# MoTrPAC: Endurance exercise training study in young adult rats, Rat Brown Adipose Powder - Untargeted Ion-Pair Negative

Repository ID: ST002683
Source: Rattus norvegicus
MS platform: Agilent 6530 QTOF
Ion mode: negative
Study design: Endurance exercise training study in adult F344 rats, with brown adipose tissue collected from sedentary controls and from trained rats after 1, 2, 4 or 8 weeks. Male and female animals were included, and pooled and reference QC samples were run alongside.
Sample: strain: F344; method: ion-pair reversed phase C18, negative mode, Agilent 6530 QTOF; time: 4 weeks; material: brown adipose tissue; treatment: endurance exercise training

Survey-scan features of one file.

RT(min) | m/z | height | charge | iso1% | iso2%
14.63 | 591.322 | 3.8e3 | - | - | -
14.63 | 754.499 | 3.6e3 | - | - | -
14.63 | 783.253 | 3.3e3 | - | - | -
14.63 | 746.449 | 3.2e3 | - | - | -
14.63 | 901.237 | 3.1e3 | 1 | 62 | -
14.65 | 736.035 | 1.3e4 | - | - | -
14.65 | 730.283 | 1.1e4 | 1 | 36 | 20
14.65 | 293.171 | 8.6e3 | 1 | 20 | -
14.65 | 844.923 | 5.8e3 | - | - | -
14.65 | 613.302 | 4.7e3 | 1 | 44 | -
14.65 | 554.437 | 3.3e3 | - | - | -
14.65 | 1160.910 | 2.7e3 | - | - | -
14.67 | 808.571 | 9.3e3 | - | - | -
14.67 | 557.411 | 9.2e3 | - | - | -
14.67 | 393.162 | 7.8e3 | - | - | -
14.67 | 985.209 | 6.6e3 | - | - | -
14.67 | 323.173 | 6.0e3 | - | - | -
14.67 | 824.536 | 4.7e3 | 1 | 55 | 31
14.67 | 611.298 | 3.8e3 | 1 | 42 | -
14.67 | 1064.431 | 3.0e3 | - | - | -
14.67 | 374.155 | 2.7e3 | - | - | -
14.67 | 570.295 | 2.6e3 | - | - | -
14.67 | 752.474 | 2.4e3 | - | - | -
14.67 | 822.586 | 2.3e3 | 1 | 68 | -
14.68 | 815.259 | 1.1e4 | 1 | 44 | 18
14.68 | 821.010 | 9.6e3 | 1 | 24 | 16
14.68 | 900.233 | 9.5e3 | - | - | -
14.68 | 1070.181 | 5.1e3 | 1 | 41 | -
14.68 | 269.204 | 2.8e3 | - | - | -
14.70 | 603.306 | 8.8e3 | - | - | -
14.70 | 62.988 | 2.4e3 | - | - | -
14.72 | 1000.280 | 1.1e4 | 1 | 45 | 27
14.72 | 603.292 | 1.0e4 | - | - | -
14.72 | 905.987 | 6.7e3 | 1 | 36 | -
14.72 | 809.574 | 5.7e3 | 1 | 64 | -
14.72 | 1020.305 | 5.0e3 | 1 | 55 | -
14.72 | 600.318 | 4.7e3 | - | - | -
14.72 | 494.278 | 4.4e3 | - | - | -
14.72 | 737.039 | 3.5e3 | - | - | -
14.72 | 986.215 | 2.8e3 | 1 | 56 | -
